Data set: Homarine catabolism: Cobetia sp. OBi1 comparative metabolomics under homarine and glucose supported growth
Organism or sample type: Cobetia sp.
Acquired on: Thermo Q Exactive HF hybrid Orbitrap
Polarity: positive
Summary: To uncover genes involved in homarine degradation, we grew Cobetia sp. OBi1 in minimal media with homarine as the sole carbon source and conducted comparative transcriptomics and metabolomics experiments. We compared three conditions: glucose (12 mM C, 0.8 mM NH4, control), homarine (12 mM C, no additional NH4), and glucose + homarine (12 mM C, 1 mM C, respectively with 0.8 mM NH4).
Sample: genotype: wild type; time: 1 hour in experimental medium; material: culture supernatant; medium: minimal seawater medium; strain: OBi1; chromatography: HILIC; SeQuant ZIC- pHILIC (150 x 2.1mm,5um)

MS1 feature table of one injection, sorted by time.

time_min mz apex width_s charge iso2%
2.91 237.067 4.2e4 49 - -
2.91 261.122 3.7e4 19 - -
2.91 224.082 3.0e4 11 - -
2.91 329.149 2.9e4 25 - -
2.91 227.212 2.9e4 21 - -
2.91 324.217 2.7e4 8 - -
2.91 150.086 2.6e4 12 - -
2.91 134.097 2.6e4 21 - -
2.91 384.359 2.0e4 6 - -
2.92 93.041 1.0e5 298 - -
2.92 131.076 6.4e4 20 - -
2.92 279.160 3.0e4 18 - -
2.92 314.148 2.8e4 8 - -
2.92 210.197 2.4e4 16 - -
2.92 204.124 2.2e4 16 - -
2.92 339.921 2.1e4 15 - -
2.92 133.134 1.9e4 16 - -
2.92 175.040 1.9e4 10 - -
2.94 144.066 2.9e4 14 - -
2.94 88.051 2.4e4 14 - -
2.94 180.029 2.2e4 11 - -
2.95 226.144 2.5e4 15 - -
2.95 217.089 2.0e4 10 - -
2.95 203.082 1.8e4 9 - -
2.97 126.078 6.8e4 8 - -
2.97 183.113 3.1e4 19 - -
2.97 431.385 2.8e4 19 - -
2.97 198.149 2.7e4 13 - -
2.97 164.007 2.2e4 16 - -
2.97 133.076 1.8e4 7 - -
2.99 121.059 6.8e4 24 - -
2.99 141.984 2.8e4 29 - -
2.99 124.112 1.8e4 5 - -
3.00 663.455 2.6e4 16 - -
3.02 313.997 4.3e4 29 - -
3.02 212.213 3.9e4 93 - -
3.02 178.050 2.9e4 22 - -
3.02 139.018 2.2e4 11 - -
3.02 198.113 2.2e4 25 - -
3.02 338.093 2.1e4 20 - -
